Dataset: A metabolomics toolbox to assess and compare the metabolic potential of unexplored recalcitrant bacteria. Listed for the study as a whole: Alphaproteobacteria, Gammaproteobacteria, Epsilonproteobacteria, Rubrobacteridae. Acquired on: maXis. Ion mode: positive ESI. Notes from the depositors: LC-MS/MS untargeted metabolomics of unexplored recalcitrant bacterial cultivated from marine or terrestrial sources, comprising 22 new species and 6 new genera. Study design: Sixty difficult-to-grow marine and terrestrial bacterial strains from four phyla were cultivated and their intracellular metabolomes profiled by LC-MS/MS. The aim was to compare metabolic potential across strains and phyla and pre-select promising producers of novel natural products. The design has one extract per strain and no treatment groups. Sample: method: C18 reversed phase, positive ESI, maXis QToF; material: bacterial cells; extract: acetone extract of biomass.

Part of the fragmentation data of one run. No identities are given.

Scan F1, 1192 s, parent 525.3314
283.2634:5 525.3318:100

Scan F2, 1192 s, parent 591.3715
184.8898:5 591.3711:100

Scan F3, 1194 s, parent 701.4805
90.9767:15 158.9657:4 226.9518:41 294.9381:6 362.9266:13 699.4783:4 701.4807:100

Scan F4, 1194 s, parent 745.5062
226.9514:3 603.5350:7 604.5381:3 745.5057:100

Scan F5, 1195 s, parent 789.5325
226.9520:3 789.5327:100

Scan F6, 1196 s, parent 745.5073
226.9513:1 463.2503:1 603.5341:2 604.5405:1 745.5081:100

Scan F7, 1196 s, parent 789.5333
507.2773:1 789.5334:100

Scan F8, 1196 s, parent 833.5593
90.9770:1 551.3045:1 833.5596:100

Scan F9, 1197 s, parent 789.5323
507.2784:1 789.5342:100

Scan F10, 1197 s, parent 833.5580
551.3045:1 623.3269:1 833.5604:100

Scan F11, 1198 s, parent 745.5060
463.2538:1 603.5325:1 745.5077:100

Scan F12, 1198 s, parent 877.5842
595.3313:1 667.3521:1 877.5862:100

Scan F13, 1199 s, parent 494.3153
89.0600:1 309.2793:3 310.2834:1 494.3141:100

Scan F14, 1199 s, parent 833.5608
551.3038:1 623.3232:1 833.5592:100

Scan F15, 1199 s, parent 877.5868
595.3290:1 667.3512:1 877.5851:100

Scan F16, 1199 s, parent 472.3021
89.0599:1 133.0858:1 177.1123:1 309.2794:3 310.2826:1 472.3008:100

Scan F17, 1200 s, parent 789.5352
226.9519:1 507.2773:1 789.5321:100

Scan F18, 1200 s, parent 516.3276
89.0598:1 133.0865:1 309.2793:4 310.2823:1 516.3268:100

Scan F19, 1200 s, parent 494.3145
89.0598:1 133.0865:1 309.2796:3 310.2830:1 494.3137:100

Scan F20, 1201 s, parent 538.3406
309.2793:4 310.2820:1 538.3401:100

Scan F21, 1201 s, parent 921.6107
595.3313:1 639.3561:1 711.3785:1 921.6115:100

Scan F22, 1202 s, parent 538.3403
89.0597:1 133.0860:1 265.9630:1 309.2792:5 310.2825:1 538.3397:100

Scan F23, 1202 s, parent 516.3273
89.0596:1 309.2792:4 310.2827:1 516.3263:100

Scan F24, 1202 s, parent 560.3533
89.0602:1 309.2790:5 310.2826:1 560.3528:100

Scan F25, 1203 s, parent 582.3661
89.0602:1 133.0858:1 309.2788:4 310.2819:1 516.3270:1 516.8304:1 582.3663:100

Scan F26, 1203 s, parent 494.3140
89.0599:1 309.2798:3 310.2833:1 494.3141:100

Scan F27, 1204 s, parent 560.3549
89.0594:1 133.0865:1 309.2792:4 310.2827:1 560.3537:100

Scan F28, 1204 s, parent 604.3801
89.0596:1 90.9764:1 133.0862:1 166.0906:1 188.1035:1 226.9513:1 265.9633:2 309.2789:4 310.2829:1 538.3412:2 538.8444:1 604.3802:100

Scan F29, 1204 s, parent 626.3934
90.9768:1 226.9516:1 309.2795:4 310.2822:1 560.3524:3 560.8578:1 626.3925:100

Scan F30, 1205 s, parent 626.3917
90.9762:1 226.9501:1 309.2790:3 310.2824:1 560.3542:2 560.8562:1 626.3926:100

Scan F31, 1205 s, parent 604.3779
129.9880:1 226.9516:2 265.9630:2 309.2790:4 310.2817:1 538.3392:1 538.8415:1 604.3791:100

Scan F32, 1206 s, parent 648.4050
226.9517:1 309.2782:3 582.3657:4 582.8657:2 648.4044:100

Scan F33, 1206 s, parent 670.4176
90.9763:4 226.9516:5 309.2773:2 604.3781:5 604.8796:4 670.4184:100

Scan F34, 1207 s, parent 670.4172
90.9763:3 226.9519:7 265.9624:5 604.3791:5 670.4172:100

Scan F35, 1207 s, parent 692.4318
90.9762:8 216.9223:5 226.9517:7 626.3913:9 692.4314:100

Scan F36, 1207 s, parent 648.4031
226.9529:4 242.9258:4 648.4045:100

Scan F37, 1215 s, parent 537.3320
129.9878:6 226.9501:5 265.9624:15 537.3319:100

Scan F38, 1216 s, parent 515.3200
226.9523:5 242.9266:7 309.2787:5 515.3185:100

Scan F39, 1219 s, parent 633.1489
90.9770:26 158.9647:11 226.9514:100 294.9389:6 362.9254:12 633.1497:46

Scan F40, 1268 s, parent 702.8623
90.9766:29 158.9642:10 226.9517:100 294.9378:10 362.9272:22 430.9135:6
